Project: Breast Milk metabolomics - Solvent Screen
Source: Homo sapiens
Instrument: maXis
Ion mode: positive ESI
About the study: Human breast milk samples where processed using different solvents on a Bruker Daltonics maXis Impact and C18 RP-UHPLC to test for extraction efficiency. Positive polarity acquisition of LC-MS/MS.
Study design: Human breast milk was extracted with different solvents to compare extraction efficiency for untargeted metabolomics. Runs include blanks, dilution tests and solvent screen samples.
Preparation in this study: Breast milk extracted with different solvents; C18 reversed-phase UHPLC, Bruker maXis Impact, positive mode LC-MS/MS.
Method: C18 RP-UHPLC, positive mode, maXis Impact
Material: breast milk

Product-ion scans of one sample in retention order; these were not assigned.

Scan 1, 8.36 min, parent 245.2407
{64.0264, 11}; {91.0641, 15}; {93.0747, 23}; {95.0946, 17}; {100.9813, 17}; {105.0772, 10}; {107.0639, 12}; {109.0719, 12}; {109.1072, 11}; {119.0935, 11}; {122.1347, 9}; {124.0942, 100}; {133.1140, 16}; {135.1308, 9}; {144.9892, 9}; {148.0962, 20}; {151.9551, 9}; {155.0882, 11}; {158.0682, 9}; {163.9987, 9}; {169.1375, 12}; {171.0142, 9}; {171.1288, 10}; {178.9714, 11}; {190.1919, 11}; {201.1723, 9}; {202.2367, 9}; {231.1017, 11}

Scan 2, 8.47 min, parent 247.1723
{88.0800, 12}; {104.9593, 10}; {105.0469, 6}; {107.0634, 33}; {121.0780, 11}; {121.1064, 6}; {124.0899, 100}; {126.9708, 7}; {140.9904, 11}; {143.0039, 11}; {144.0828, 8}; {145.1035, 7}; {146.0966, 6}; {147.1292, 6}; {148.0883, 36}; {149.0930, 10}; {161.1361, 8}; {165.1147, 9}; {167.0076, 11}; {168.9864, 12}; {189.1227, 12}; {203.0668, 9}; {206.1720, 11}; {209.1368, 6}; {212.1546, 7}; {228.2312, 8}; {231.1505, 6}; {236.9561, 8}

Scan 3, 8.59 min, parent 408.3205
{81.0212, 6}; {94.0267, 14}; {95.0295, 6}; {108.0459, 9}; {127.0268, 6}; {135.1272, 10}; {136.0782, 6}; {145.0020, 6}; {150.0937, 20}; {161.0318, 6}; {164.1100, 13}; {165.1104, 16}; {178.1248, 43}; {184.0791, 19}; {206.1567, 41}; {221.1835, 10}; {228.9880, 7}; {232.0695, 6}; {233.0821, 6}; {242.2862, 8}; {248.1676, 26}; {249.1715, 8}; {250.1861, 100}; {251.1914, 25}; {266.1798, 34}; {275.0587, 6}; {293.1601, 6}; {359.2559, 7}

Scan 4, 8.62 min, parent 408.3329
{58.9184, 6}; {79.0600, 7}; {81.0217, 6}; {94.0313, 19}; {96.0081, 6}; {108.0463, 12}; {136.0833, 20}; {137.0838, 10}; {150.0992, 17}; {152.0749, 6}; {164.0779, 6}; {164.1140, 17}; {165.1290, 12}; {175.1232, 6}; {177.1097, 6}; {178.1321, 37}; {179.1334, 12}; {206.1640, 26}; {207.1719, 6}; {221.1883, 7}; {248.1739, 12}; {250.1938, 100}; {250.2327, 9}; {251.1942, 25}; {264.2154, 6}; {266.1889, 27}; {294.2178, 9}; {333.2685, 7}

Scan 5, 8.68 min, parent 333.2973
{79.0690, 14}; {81.0934, 14}; {82.0792, 13}; {83.0546, 15}; {91.0629, 47}; {93.0747, 50}; {95.0562, 13}; {95.0924, 20}; {105.0746, 18}; {107.0920, 38}; {111.0876, 13}; {119.0918, 15}; {121.1082, 100}; {131.0971, 12}; {133.1082, 19}; {135.1256, 55}; {147.1284, 31}; {149.1412, 25}; {156.8414, 12}; {159.1278, 21}; {161.1060, 13}; {163.1208, 12}; {175.1590, 18}; {185.1417, 17}; {191.1901, 18}; {196.1603, 13}; {249.2051, 12}; {264.2224, 17}

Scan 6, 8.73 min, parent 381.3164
{131.0058, 48}; {133.0002, 23}; {141.0048, 23}; {143.0059, 27}; {145.0060, 17}; {145.0213, 21}; {153.0290, 21}; {155.0212, 34}; {156.0246, 18}; {157.0223, 25}; {167.0430, 27}; {171.0032, 39}; {172.9983, 36}; {174.9983, 47}; {176.9937, 41}; {181.0605, 34}; {184.9931, 22}; {185.0204, 63}; {187.0177, 19}; {189.0137, 34}; {191.0117, 33}; {195.0756, 26}; {197.0705, 29}; {199.0110, 26}; {199.0362, 42}; {201.0334, 18}; {203.0324, 39}; {381.3155, 100}

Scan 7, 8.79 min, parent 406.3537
{89.0527, 5}; {94.0314, 5}; {108.0470, 5}; {122.9604, 6}; {127.0857, 6}; {136.0836, 7}; {150.0975, 8}; {164.1126, 8}; {168.0875, 5}; {178.1330, 14}; {185.1059, 5}; {197.1082, 5}; {206.1626, 8}; {250.1932, 27}; {251.1899, 5}; {252.1691, 5}; {260.3217, 5}; {322.2316, 6}; {323.1754, 5}; {325.8433, 5}; {339.2432, 11}; {351.6698, 5}; {360.3470, 100}; {361.3490, 12}; {362.3495, 6}; {372.1154, 5}; {389.2501, 5}; {406.3529, 37}

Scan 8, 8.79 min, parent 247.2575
{81.0720, 11}; {93.0761, 13}; {105.0757, 8}; {107.0640, 9}; {107.0882, 10}; {115.0610, 8}; {120.0853, 6}; {121.1080, 6}; {124.0937, 100}; {124.1173, 9}; {125.0984, 17}; {134.9857, 6}; {135.1243, 6}; {136.0943, 7}; {138.1358, 8}; {146.1124, 7}; {148.0961, 35}; {149.0875, 6}; {149.1458, 9}; {150.0722, 6}; {150.1477, 8}; {162.0980, 10}; {165.1228, 20}; {173.1037, 7}; {189.1321, 7}; {203.1346, 10}; {206.1518, 7}; {233.1621, 7}

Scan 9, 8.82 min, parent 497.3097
{97.1082, 6}; {99.0830, 6}; {132.9840, 6}; {163.1579, 7}; {179.0548, 7}; {188.9609, 9}; {190.0257, 7}; {219.0697, 6}; {227.2184, 16}; {229.1758, 7}; {255.2463, 14}; {257.2584, 7}; {270.2976, 16}; {306.9216, 6}; {316.3521, 8}; {358.2808, 7}; {365.2010, 10}; {385.1745, 9}; {402.8274, 6}; {438.8114, 6}; {441.2429, 33}; {442.1533, 7}; {442.2481, 14}; {459.8412, 7}; {494.5932, 9}; {495.3885, 6}; {495.5973, 8}; {497.3080, 100}

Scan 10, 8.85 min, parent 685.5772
{81.8759, 11}; {95.0906, 10}; {120.9714, 9}; {127.1172, 10}; {184.0861, 100}; {187.0829, 13}; {217.0030, 9}; {263.2504, 16}; {294.1366, 9}; {327.2463, 74}; {328.2470, 24}; {329.2688, 11}; {330.2251, 9}; {330.2540, 10}; {340.2964, 10}; {353.7532, 9}; {381.3219, 45}; {382.3256, 14}; {383.3346, 17}; {405.3165, 13}; {419.2619, 9}; {464.1606, 10}; {485.4056, 11}; {547.5032, 14}; {548.5097, 12}; {551.4511, 9}; {683.4499, 10}; {685.5818, 27}

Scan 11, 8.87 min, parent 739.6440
{95.0908, 3}; {109.1075, 8}; {121.1071, 3}; {123.1227, 3}; {149.1385, 4}; {247.2547, 6}; {263.2502, 10}; {265.2663, 5}; {306.2966, 5}; {307.3005, 4}; {337.2914, 4}; {381.3163, 100}; {382.3214, 18}; {383.3205, 4}; {597.5039, 4}; {599.5315, 6}; {601.5493, 98}; {602.5524, 24}

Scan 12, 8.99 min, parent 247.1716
{83.0611, 8}; {107.0639, 20}; {108.0673, 12}; {115.9706, 6}; {123.0832, 6}; {124.0905, 100}; {125.0940, 12}; {140.1160, 7}; {142.0616, 6}; {148.0901, 20}; {148.1338, 4}; {149.0965, 7}; {153.9727, 4}; {160.0653, 4}; {162.0457, 4}; {165.1159, 11}; {166.1019, 8}; {166.1198, 6}; {173.1331, 4}; {174.1049, 5}; {188.1151, 4}; {189.1186, 6}; {200.1313, 6}; {208.1718, 4}; {215.0772, 4}; {225.1423, 5}; {229.0907, 4}; {245.1187, 6}

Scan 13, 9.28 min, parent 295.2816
{81.0763, 19}; {83.0904, 28}; {91.0592, 42}; {92.0635, 15}; {93.0757, 55}; {95.0913, 42}; {96.0950, 19}; {97.1075, 19}; {105.0767, 44}; {107.0906, 41}; {109.0716, 19}; {109.1065, 92}; {111.1242, 17}; {119.0931, 46}; {121.1092, 31}; {127.1172, 15}; {133.1085, 100}; {135.1262, 37}; {137.1047, 16}; {147.1263, 39}; {149.1413, 29}; {161.1446, 29}; {175.1585, 46}; {179.1503, 21}; {179.1926, 15}; {189.1740, 22}; {245.2389, 68}; {263.2531, 28}

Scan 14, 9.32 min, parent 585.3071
{210.0922, 4}; {271.1598, 6}; {284.1396, 3}; {286.1497, 12}; {287.1535, 6}; {297.1384, 6}; {299.1598, 100}; {300.1624, 18}; {301.1663, 3}; {558.0689, 3}; {585.3024, 3}

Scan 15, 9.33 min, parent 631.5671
{131.0611, 8}; {146.1176, 8}; {196.0722, 8}; {221.2176, 8}; {253.2682, 9}; {255.7310, 7}; {264.2845, 12}; {299.1606, 8}; {300.2147, 9}; {301.0822, 8}; {312.3127, 9}; {315.1295, 10}; {321.2463, 7}; {327.2601, 15}; {327.3144, 11}; {329.2609, 11}; {329.3095, 8}; {331.1223, 14}; {332.1382, 7}; {340.3051, 7}; {343.1242, 17}; {343.2461, 9}; {345.3234, 9}; {346.2620, 7}; {353.2924, 10}; {561.4791, 7}; {630.0306, 8}; {631.5668, 100}

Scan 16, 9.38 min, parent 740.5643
{79.0581, 5}; {95.0917, 7}; {109.1074, 13}; {111.1223, 6}; {120.9747, 5}; {121.1074, 6}; {123.1228, 7}; {125.1016, 7}; {135.1231, 12}; {137.1384, 8}; {151.1598, 8}; {161.1408, 6}; {193.1678, 6}; {243.2238, 5}; {245.2412, 6}; {247.2544, 10}; {262.2421, 5}; {263.2512, 8}; {264.2504, 7}; {265.2666, 15}; {304.2862, 5}; {306.3021, 9}; {337.2911, 6}; {339.3120, 8}; {599.5370, 87}; {600.5397, 46}; {601.5524, 100}; {602.5576, 25}

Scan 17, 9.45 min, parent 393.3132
{99.0117, 10}; {105.0695, 7}; {125.0996, 9}; {140.0885, 8}; {149.0304, 100}; {150.0345, 14}; {150.9766, 8}; {155.8367, 7}; {160.0186, 8}; {167.9992, 10}; {184.0845, 12}; {187.1989, 8}; {189.1213, 7}; {204.0866, 9}; {206.1214, 7}; {230.1290, 9}; {281.1852, 11}; {324.2744, 8}; {335.1898, 8}; {335.2371, 9}; {347.2261, 9}; {349.2539, 24}; {351.1897, 8}; {351.2419, 8}; {357.1004, 8}; {379.3213, 7}; {391.3318, 9}; {393.3119, 62}

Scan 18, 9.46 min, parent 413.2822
{81.1098, 8}; {93.0877, 10}; {137.0697, 9}; {158.0007, 10}; {171.0087, 9}; {189.0225, 39}; {189.7807, 11}; {190.0217, 8}; {194.0491, 8}; {212.1070, 8}; {213.1039, 9}; {222.9217, 9}; {265.2081, 7}; {284.8199, 8}; {301.1543, 68}; {302.1575, 20}; {309.1901, 9}; {343.1928, 9}; {343.2391, 8}; {369.2454, 8}; {371.2572, 9}; {390.3690, 8}; {399.0020, 8}; {410.4932, 18}; {411.3346, 8}; {411.3590, 9}; {411.4939, 9}; {413.2849, 100}

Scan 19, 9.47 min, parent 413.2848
{95.0903, 12}; {109.0809, 5}; {146.0641, 6}; {169.0454, 7}; {171.0151, 14}; {184.8893, 5}; {189.0224, 37}; {190.9167, 6}; {195.1451, 6}; {200.1673, 7}; {207.1315, 5}; {210.2040, 6}; {213.0990, 7}; {214.2623, 9}; {237.1149, 5}; {265.1150, 5}; {281.0957, 7}; {283.0923, 6}; {301.1519, 65}; {302.1593, 17}; {312.1763, 6}; {349.3938, 8}; {355.0796, 6}; {396.4303, 5}; {410.4874, 18}; {411.3245, 9}; {411.4887, 10}; {413.2854, 100}

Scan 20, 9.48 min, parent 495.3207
{161.1477, 7}; {164.0857, 8}; {165.0241, 7}; {212.2466, 7}; {225.0525, 8}; {227.0281, 7}; {242.1338, 7}; {242.2946, 8}; {252.9011, 7}; {268.9514, 9}; {269.1569, 7}; {270.3257, 7}; {280.8824, 7}; {285.2302, 8}; {293.2289, 8}; {300.9001, 7}; {329.8353, 7}; {336.8159, 8}; {339.7516, 8}; {354.8326, 8}; {358.3723, 8}; {369.1587, 9}; {380.1902, 7}; {381.8218, 12}; {425.2392, 7}; {437.3141, 8}; {477.8402, 7}; {495.3237, 100}

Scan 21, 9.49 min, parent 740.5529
{81.0760, 7}; {83.0879, 6}; {95.0886, 9}; {109.1074, 10}; {121.1061, 14}; {135.1206, 9}; {147.1225, 9}; {149.1361, 8}; {151.1523, 8}; {153.1355, 7}; {161.1380, 15}; {164.0197, 9}; {263.2467, 11}; {264.2580, 7}; {265.2673, 8}; {306.2572, 6}; {306.2913, 9}; {335.2744, 6}; {336.0794, 6}; {339.3047, 8}; {341.3183, 6}; {577.5315, 8}; {599.5276, 76}; {599.6270, 7}; {600.5352, 33}; {601.5425, 100}; {602.5486, 39}; {603.5591, 16}

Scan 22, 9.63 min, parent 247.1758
{80.9984, 6}; {83.0636, 6}; {90.9762, 7}; {94.9202, 8}; {95.0907, 8}; {102.0929, 9}; {107.0654, 8}; {107.0836, 8}; {108.0609, 7}; {116.9703, 6}; {117.0692, 9}; {117.1359, 9}; {119.0911, 9}; {121.1040, 7}; {124.0911, 100}; {125.0965, 14}; {139.0920, 7}; {144.0876, 7}; {148.0912, 22}; {149.0936, 6}; {153.0715, 9}; {161.0858, 7}; {162.0435, 13}; {165.1187, 8}; {177.1031, 9}; {189.1258, 6}; {207.1127, 6}; {217.1383, 8}

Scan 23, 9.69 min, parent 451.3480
{145.0170, 9}; {155.1490, 8}; {158.0745, 10}; {179.0740, 8}; {185.1169, 9}; {189.0157, 10}; {191.1068, 14}; {215.1120, 9}; {217.0171, 9}; {229.1825, 26}; {233.1521, 8}; {240.1518, 9}; {247.1393, 8}; {256.9666, 10}; {257.2113, 11}; {258.2216, 9}; {285.8105, 8}; {301.1472, 9}; {325.2591, 10}; {355.1789, 9}; {397.3664, 9}; {404.3152, 8}; {405.1510, 9}; {413.1284, 11}; {413.2735, 13}; {448.6617, 8}; {449.1980, 12}; {451.3450, 100}

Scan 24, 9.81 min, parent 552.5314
{95.0832, 11}; {102.0864, 12}; {109.0987, 12}; {155.1286, 10}; {191.0288, 11}; {270.2760, 75}; {271.2838, 45}; {274.7072, 11}; {281.2528, 13}; {298.3472, 10}; {309.1202, 11}; {309.2794, 90}; {310.2772, 37}; {310.8709, 13}; {311.2901, 10}; {314.1742, 10}; {321.1929, 10}; {323.1446, 10}; {336.9720, 12}; {352.9613, 10}; {503.2920, 10}; {507.3718, 11}; {531.2111, 10}; {536.4377, 10}; {550.4187, 18}; {550.5441, 12}; {550.6290, 70}; {552.5341, 100}

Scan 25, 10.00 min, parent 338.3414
{58.9500, 12}; {81.0707, 12}; {93.0667, 13}; {97.1002, 23}; {98.1038, 21}; {99.0433, 11}; {107.0838, 11}; {121.1016, 14}; {123.0809, 12}; {128.1065, 22}; {139.1151, 13}; {143.1271, 13}; {165.1624, 12}; {166.1654, 15}; {181.1592, 10}; {184.9785, 9}; {188.0053, 13}; {226.0547, 12}; {226.2550, 10}; {239.0521, 10}; {240.2738, 9}; {278.1615, 13}; {289.7915, 9}; {290.1334, 13}; {295.1765, 10}; {296.1544, 10}; {298.3029, 11}; {338.3398, 100}

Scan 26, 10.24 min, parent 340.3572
{88.0773, 6}; {93.0722, 4}; {96.0842, 3}; {97.1021, 10}; {100.0765, 3}; {101.0833, 4}; {101.9265, 3}; {102.0887, 3}; {105.0345, 4}; {110.1018, 3}; {128.1076, 3}; {130.1253, 6}; {131.1326, 3}; {148.9740, 3}; {169.0061, 4}; {172.1684, 3}; {200.2009, 4}; {201.1634, 3}; {205.1584, 3}; {215.2274, 6}; {227.0627, 3}; {242.2465, 3}; {254.2856, 3}; {257.2581, 3}; {281.0396, 3}; {338.1335, 3}; {338.3445, 3}; {340.3570, 100}

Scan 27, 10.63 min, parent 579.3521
{139.0283, 11}; {155.0347, 12}; {155.0768, 10}; {175.0312, 10}; {203.0513, 11}; {227.0856, 10}; {227.1377, 10}; {258.8837, 10}; {298.3061, 10}; {315.1901, 12}; {322.9663, 11}; {327.2243, 13}; {339.0518, 11}; {343.2227, 11}; {357.2658, 11}; {371.2036, 11}; {379.2668, 10}; {386.8064, 9}; {387.2092, 10}; {401.1881, 10}; {465.0533, 10}; {479.1855, 11}; {492.3504, 10}; {508.4055, 10}; {514.9496, 12}; {576.4756, 15}; {577.3777, 11}; {579.3474, 100}

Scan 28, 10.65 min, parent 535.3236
{95.0892, 13}; {109.0989, 16}; {125.1337, 10}; {181.0843, 8}; {200.9692, 10}; {217.0745, 11}; {227.8964, 9}; {240.2460, 9}; {247.0724, 11}; {263.1329, 11}; {267.8225, 10}; {269.1188, 10}; {283.0865, 10}; {290.2654, 10}; {334.1395, 10}; {336.8047, 8}; {363.7882, 13}; {388.9716, 12}; {409.2232, 8}; {442.8231, 11}; {453.7852, 11}; {483.1756, 9}; {487.2303, 9}; {495.2993, 11}; {521.0939, 11}; {532.3692, 8}; {533.3400, 10}; {535.3244, 100}

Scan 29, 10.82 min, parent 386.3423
{69.0073, 11}; {88.0726, 10}; {91.0563, 9}; {97.0630, 13}; {100.1223, 9}; {102.0912, 12}; {105.0732, 16}; {114.9879, 7}; {177.0040, 9}; {177.1257, 10}; {181.0896, 9}; {187.1557, 12}; {198.1833, 8}; {245.1756, 9}; {247.1067, 11}; {255.1805, 9}; {265.2424, 8}; {283.1465, 7}; {321.0294, 8}; {325.3318, 13}; {331.9990, 13}; {339.1654, 8}; {341.2030, 8}; {370.2965, 7}; {371.3078, 10}; {384.2733, 8}; {384.4248, 9}; {386.3394, 100}

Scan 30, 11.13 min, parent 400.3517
{93.0657, 5}; {109.1019, 5}; {119.0856, 4}; {151.0739, 4}; {165.0509, 6}; {172.1326, 5}; {172.1565, 4}; {173.0104, 5}; {173.1412, 5}; {209.9766, 5}; {215.1439, 5}; {221.1094, 4}; {229.1172, 5}; {230.1534, 5}; {234.1453, 4}; {238.0733, 4}; {245.9931, 5}; {272.1640, 4}; {273.1356, 4}; {284.2533, 7}; {309.1841, 5}; {310.1922, 4}; {353.2423, 5}; {355.2066, 8}; {380.3151, 4}; {385.3287, 4}; {390.8008, 5}; {400.3517, 100}

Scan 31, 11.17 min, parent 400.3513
{105.0699, 15}; {109.0642, 9}; {149.0111, 11}; {157.0042, 10}; {172.1455, 18}; {182.1160, 11}; {185.0166, 12}; {191.0212, 9}; {208.9920, 11}; {211.1441, 14}; {219.9604, 10}; {231.1520, 10}; {256.2040, 10}; {281.1129, 11}; {284.2422, 9}; {286.2220, 10}; {301.1243, 11}; {302.1843, 10}; {310.1808, 11}; {330.1935, 11}; {350.2698, 10}; {357.1671, 9}; {357.2088, 9}; {361.1797, 14}; {366.6592, 11}; {385.3291, 9}; {385.3643, 14}; {400.3524, 100}

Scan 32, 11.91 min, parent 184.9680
{71.0819, 7}; {95.1228, 9}; {98.9524, 23}; {100.9472, 27}; {101.9510, 6}; {106.0538, 7}; {114.9518, 15}; {115.9494, 5}; {116.9600, 100}; {117.9415, 8}; {118.9547, 65}; {121.9536, 7}; {126.9529, 13}; {128.9484, 16}; {130.9401, 8}; {132.9371, 7}; {134.9500, 13}; {135.9539, 11}; {144.0639, 7}; {148.9466, 18}; {149.9466, 8}; {150.9413, 20}; {151.9443, 9}; {183.0786, 7}

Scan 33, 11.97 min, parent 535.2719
{122.0546, 10}; {184.8850, 8}; {223.1910, 11}; {232.9860, 8}; {233.0892, 8}; {254.8990, 11}; {257.9005, 8}; {299.1263, 8}; {328.9501, 8}; {330.9685, 9}; {334.7764, 10}; {355.9594, 10}; {358.1266, 8}; {363.7621, 8}; {397.8602, 11}; {398.7727, 9}; {409.1392, 9}; {415.7633, 10}; {439.8004, 9}; {440.7889, 8}; {449.2508, 11}; {463.1762, 9}; {466.2572, 8}; {477.7746, 9}; {482.3520, 9}; {486.8020, 8}; {492.0923, 10}; {535.2714, 100}

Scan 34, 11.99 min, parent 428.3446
{94.0515, 4}; {119.0728, 4}; {123.0621, 4}; {126.9512, 5}; {148.0245, 5}; {157.0231, 6}; {174.9667, 4}; {184.0314, 5}; {184.9899, 4}; {186.0105, 5}; {188.9882, 4}; {203.0059, 4}; {203.0767, 5}; {208.9568, 4}; {217.0006, 5}; {217.1148, 4}; {225.0651, 5}; {231.0868, 5}; {233.1279, 4}; {244.1378, 4}; {247.1261, 4}; {256.0007, 4}; {282.1596, 5}; {291.1281, 5}; {327.1849, 5}; {329.1654, 4}; {339.1942, 5}; {428.3463, 100}

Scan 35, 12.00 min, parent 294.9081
{98.9445, 7}; {107.0374, 12}; {115.9522, 100}; {116.9803, 6}; {117.9467, 41}; {119.9436, 14}; {133.9623, 21}; {134.9296, 7}; {135.9544, 7}; {137.0831, 6}; {145.9543, 8}; {146.0480, 8}; {151.0947, 8}; {157.9761, 7}; {168.9767, 7}; {187.9512, 7}; {207.0704, 8}; {211.9250, 18}; {213.0917, 8}; {221.0573, 7}; {229.9331, 19}; {249.9496, 8}; {253.0989, 9}; {253.1432, 10}; {254.2674, 8}; {259.7289, 8}; {293.1805, 7}; {293.2464, 7}

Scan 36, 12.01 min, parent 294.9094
{81.9363, 10}; {90.9654, 11}; {92.8923, 9}; {99.0331, 9}; {100.9452, 9}; {115.9521, 100}; {116.9580, 13}; {117.9471, 74}; {118.9078, 9}; {119.9448, 27}; {125.9449, 9}; {133.9613, 16}; {133.9818, 11}; {134.9637, 9}; {135.9532, 8}; {136.9568, 9}; {171.9268, 8}; {179.0439, 10}; {179.0838, 9}; {188.0296, 8}; {231.9300, 8}; {235.1802, 8}; {251.8377, 9}; {254.2567, 16}; {261.1618, 9}; {262.1264, 9}; {277.2286, 10}; {293.1076, 10}

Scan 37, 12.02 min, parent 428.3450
{149.0851, 13}; {158.9465, 22}; {174.9687, 12}; {176.9780, 13}; {177.0018, 12}; {186.9816, 10}; {201.0021, 9}; {201.0669, 9}; {203.0108, 11}; {217.0086, 10}; {231.1041, 11}; {233.0485, 9}; {243.0363, 11}; {289.1361, 13}; {307.0592, 11}; {315.8182, 14}; {317.1761, 15}; {337.1146, 12}; {342.2567, 14}; {343.1803, 10}; {365.9417, 10}; {367.0262, 10}; {383.1478, 9}; {384.1873, 13}; {387.1854, 12}; {410.9362, 10}; {426.2349, 11}; {428.3438, 100}

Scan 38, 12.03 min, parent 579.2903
{117.9515, 10}; {158.9890, 10}; {206.1325, 8}; {207.9458, 8}; {209.0480, 8}; {231.0860, 9}; {232.9814, 9}; {243.0611, 8}; {246.0483, 10}; {251.0592, 8}; {293.1076, 7}; {299.1552, 8}; {301.1560, 9}; {306.2133, 8}; {307.0804, 7}; {315.1015, 8}; {327.1956, 17}; {353.2170, 8}; {363.0309, 9}; {367.1366, 8}; {373.1947, 7}; {488.2602, 8}; {530.5209, 7}; {539.2642, 7}; {576.2905, 7}; {576.4379, 8}; {577.3212, 11}; {579.2918, 100}

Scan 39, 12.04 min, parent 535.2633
{117.9463, 12}; {140.0273, 12}; {146.0055, 10}; {181.0456, 10}; {207.0709, 11}; {233.2012, 9}; {254.2231, 11}; {263.2101, 13}; {285.7471, 10}; {312.1212, 8}; {326.9404, 12}; {331.0108, 9}; {332.9702, 9}; {333.1225, 10}; {351.1739, 9}; {373.3528, 10}; {381.7706, 9}; {403.1572, 9}; {408.2941, 8}; {408.7480, 17}; {453.1584, 8}; {453.7214, 10}; {478.7589, 8}; {486.1418, 9}; {487.1986, 8}; {491.2434, 8}; {533.2996, 10}; {535.2637, 100}

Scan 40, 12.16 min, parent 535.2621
{153.9722, 9}; {174.0531, 10}; {181.0237, 15}; {206.9673, 9}; {260.0168, 11}; {282.0755, 11}; {283.0545, 7}; {286.0252, 8}; {287.7052, 10}; {303.1223, 8}; {315.1053, 10}; {328.1914, 8}; {366.0709, 10}; {409.2172, 10}; {417.7658, 15}; {444.7548, 8}; {459.2282, 9}; {487.3376, 16}; {489.2750, 6}; {494.2512, 11}; {506.1922, 10}; {523.2017, 9}; {524.5347, 7}; {533.2261, 9}; {533.2698, 20}; {535.2589, 100}

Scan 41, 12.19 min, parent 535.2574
{95.0737, 14}; {137.0730, 15}; {271.0754, 13}; {274.9279, 11}; {277.7199, 9}; {311.0122, 8}; {316.1089, 11}; {367.7620, 17}; {373.1909, 15}; {381.7953, 10}; {401.7727, 8}; {409.1289, 12}; {417.7783, 9}; {439.3180, 8}; {441.7586, 12}; {442.7828, 18}; {459.7652, 8}; {466.2321, 8}; {467.3229, 9}; {475.1978, 9}; {495.7726, 15}; {496.1710, 10}; {496.7777, 10}; {532.3115, 9}; {533.2198, 12}; {533.2632, 12}; {535.2595, 100}

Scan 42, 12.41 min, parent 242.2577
{98.9473, 6}; {100.1030, 17}; {108.9250, 12}; {116.9381, 5}; {116.9617, 10}; {120.9857, 5}; {126.9556, 10}; {130.1425, 17}; {131.1543, 6}; {142.0385, 11}; {142.1426, 43}; {143.1419, 9}; {159.0955, 6}; {160.0698, 6}; {161.0799, 6}; {173.0375, 5}; {182.0795, 5}; {184.0967, 10}; {184.1856, 5}; {185.1879, 7}; {186.1996, 25}; {198.2007, 6}; {208.0818, 7}; {215.8635, 10}; {220.9632, 9}; {230.8757, 10}; {238.8506, 8}; {242.2578, 100}

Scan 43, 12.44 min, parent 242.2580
{94.0524, 10}; {98.0891, 12}; {99.0049, 14}; {100.1010, 35}; {101.1024, 11}; {121.0689, 7}; {122.0112, 8}; {123.0873, 8}; {127.9688, 8}; {128.1338, 10}; {130.1547, 9}; {142.1427, 88}; {143.1511, 11}; {168.0538, 5}; {184.1853, 8}; {185.1935, 6}; {186.1523, 8}; {186.2049, 21}; {196.0103, 9}; {196.1049, 9}; {212.0404, 10}; {212.2170, 10}; {217.8366, 8}; {224.1274, 8}; {225.1194, 9}; {229.8684, 8}; {240.1490, 11}; {242.2576, 100}

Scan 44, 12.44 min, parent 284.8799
{74.9292, 15}; {115.9515, 52}; {116.9584, 21}; {117.9473, 31}; {133.9611, 19}; {142.1501, 12}; {172.9635, 12}; {174.8401, 16}; {176.8379, 22}; {180.0656, 12}; {192.8501, 100}; {194.8455, 12}; {202.8450, 47}; {203.8714, 12}; {210.8612, 45}; {212.8582, 26}; {215.8640, 37}; {217.8631, 26}; {220.8464, 61}; {228.8696, 61}; {230.8625, 35}; {232.8437, 18}; {233.8724, 73}; {234.8660, 16}; {235.8710, 39}; {238.8555, 31}; {256.8625, 20}; {261.8657, 13}

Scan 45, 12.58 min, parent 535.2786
{178.9801, 9}; {200.0818, 9}; {221.0243, 9}; {247.1038, 9}; {249.0449, 9}; {253.1238, 8}; {268.9159, 7}; {270.8393, 8}; {280.8654, 8}; {287.0796, 11}; {289.0525, 9}; {296.9975, 10}; {313.0840, 7}; {315.3885, 7}; {319.7597, 7}; {336.7751, 7}; {359.1345, 8}; {375.7578, 8}; {381.7695, 8}; {422.2289, 9}; {439.8039, 7}; {441.7528, 8}; {450.1723, 17}; {477.7828, 9}; {479.7835, 10}; {495.8414, 14}; {533.3253, 9}; {535.2755, 100}

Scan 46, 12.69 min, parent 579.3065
{155.0600, 6}; {205.0661, 5}; {231.0345, 9}; {243.0643, 6}; {255.0385, 6}; {295.1265, 7}; {326.0283, 5}; {335.1976, 7}; {337.0963, 6}; {343.0346, 7}; {343.2003, 5}; {353.1029, 8}; {354.0486, 6}; {425.0320, 4}; {506.2687, 6}; {510.3110, 5}; {531.1116, 6}; {533.3268, 3}; {576.3574, 5}; {577.2740, 5}; {577.3934, 6}; {579.3035, 100}

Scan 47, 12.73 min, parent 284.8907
{115.9545, 100}; {116.9609, 27}; {117.9511, 27}; {118.9570, 19}; {126.9605, 18}; {128.1380, 15}; {150.9452, 17}; {174.8509, 31}; {192.8591, 58}; {193.8598, 16}; {194.8540, 24}; {202.8555, 69}; {210.8688, 99}; {211.8686, 20}; {212.8622, 49}; {215.8748, 38}; {217.8684, 27}; {220.8540, 43}; {221.8514, 24}; {222.8508, 29}; {228.8797, 88}; {229.8792, 25}; {230.8575, 27}; {233.8824, 53}; {235.8787, 27}; {238.8615, 36}; {240.8582, 34}; {246.8870, 18}

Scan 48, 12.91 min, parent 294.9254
{46.9886, 10}; {74.0418, 8}; {76.9318, 9}; {97.0761, 11}; {99.9686, 9}; {114.9475, 8}; {115.9577, 97}; {116.0487, 9}; {116.9658, 17}; {117.8976, 8}; {117.9536, 100}; {118.9554, 9}; {119.9494, 35}; {133.9687, 33}; {135.9661, 18}; {173.0825, 9}; {189.0691, 8}; {191.0779, 9}; {207.1040, 7}; {211.9350, 14}; {229.9477, 21}; {231.9406, 15}; {236.1485, 10}; {247.9603, 8}; {248.0961, 10}; {253.8431, 8}; {254.1314, 9}; {254.2723, 10}

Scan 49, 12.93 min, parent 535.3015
{139.9708, 14}; {164.0713, 10}; {167.0022, 11}; {170.0498, 13}; {197.1239, 9}; {200.9998, 10}; {229.0944, 11}; {231.0482, 10}; {250.9858, 13}; {268.9180, 9}; {298.1559, 9}; {306.9658, 9}; {326.2292, 11}; {336.7948, 12}; {345.1366, 11}; {363.7874, 10}; {368.0919, 9}; {389.7862, 10}; {396.1857, 11}; {399.7846, 14}; {409.1707, 11}; {426.7690, 11}; {441.7890, 10}; {469.7906, 9}; {488.2977, 11}; {533.2615, 9}; {533.3166, 9}; {535.2975, 100}

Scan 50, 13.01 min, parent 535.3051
{93.0750, 15}; {126.0272, 10}; {157.0658, 10}; {159.0074, 10}; {160.1022, 9}; {171.0717, 14}; {195.0244, 10}; {199.0227, 10}; {199.0452, 10}; {214.0730, 9}; {219.2254, 12}; {223.0949, 10}; {247.0922, 10}; {264.2535, 14}; {287.0944, 10}; {288.1057, 11}; {318.7789, 11}; {329.1833, 11}; {344.2322, 9}; {351.0070, 11}; {381.7908, 16}; {421.1536, 11}; {459.7972, 10}; {484.7030, 12}; {491.2369, 10}; {495.8296, 11}; {533.3547, 14}; {535.3028, 100}

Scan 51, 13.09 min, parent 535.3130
{199.0529, 7}; {227.0878, 8}; {262.0894, 10}; {290.7942, 11}; {295.2517, 7}; {318.7848, 10}; {327.2134, 9}; {330.8010, 8}; {336.7908, 16}; {355.2469, 8}; {384.2219, 8}; {385.1615, 7}; {400.7931, 10}; {408.7757, 7}; {409.1777, 10}; {420.1594, 9}; {425.0180, 8}; {442.7807, 8}; {460.8301, 7}; {464.2417, 7}; {477.8008, 9}; {490.2558, 9}; {490.3659, 7}; {495.8291, 10}; {517.0153, 9}; {533.2487, 7}; {533.3211, 7}; {535.3130, 100}
